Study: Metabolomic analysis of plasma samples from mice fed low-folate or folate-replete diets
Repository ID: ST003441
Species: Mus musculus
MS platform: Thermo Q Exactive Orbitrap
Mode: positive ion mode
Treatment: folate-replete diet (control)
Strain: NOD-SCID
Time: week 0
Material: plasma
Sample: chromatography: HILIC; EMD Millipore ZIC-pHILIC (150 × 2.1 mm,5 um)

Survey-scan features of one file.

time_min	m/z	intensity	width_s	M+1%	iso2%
9.11	813.683	3.3e5	10	-	-
9.11	420.319	3.3e5	8	-	-
9.11	468.082	3.0e5	8	-	-
9.11	212.013	2.7e5	40	-	-
9.13	323.000	7.4e5	10	-	-
9.13	744.441	5.7e5	9	-	-
9.13	641.496	3.7e5	9	-	-
9.13	221.063	3.6e5	6	-	-
9.13	762.590	3.2e5	31	-	-
9.13	759.215	2.8e5	7	-	-
9.13	373.219	2.6e5	6	-	-
9.15	383.116	7.2e5	10	-	-
9.15	385.150	7.1e5	12	-	-
9.15	212.106	6.3e5	12	-	-
9.15	219.027	6.2e5	12	-	-
9.15	198.097	4.9e5	16	-	-
9.15	180.087	4.8e5	17	-	-
9.15	215.094	3.6e5	13	-	-
9.15	297.004	3.2e5	9	-	-
9.15	419.080	2.4e5	5	-	-
9.15	172.116	2.4e5	7	-	-
9.15	84.285	2.1e5	6	-	-
9.17	708.372	5.7e5	19	-	-
9.17	345.078	5.5e5	12	-	-
9.17	494.079	3.7e5	14	-	-
9.17	143.019	3.0e5	9	-	-
9.17	403.014	2.7e5	7	-	-
9.17	764.245	2.6e5	15	-	-
9.17	384.007	2.2e5	6	-	-
9.19	853.307	2.8e5	7	-	-
9.19	212.176	2.6e5	7	-	-
9.21	130.044	7.4e5	3	-	-
9.21	147.069	6.4e5	10	-	-
9.21	236.073	5.7e5	34	-	-
9.21	212.085	5.7e5	56	-	-
9.21	787.762	3.2e5	14	-	-
9.21	323.095	2.7e5	8	-	-
9.23	744.536	6.5e5	12	-	-
9.23	743.791	4.9e5	6	-	-
9.23	331.111	4.4e5	10	-	-
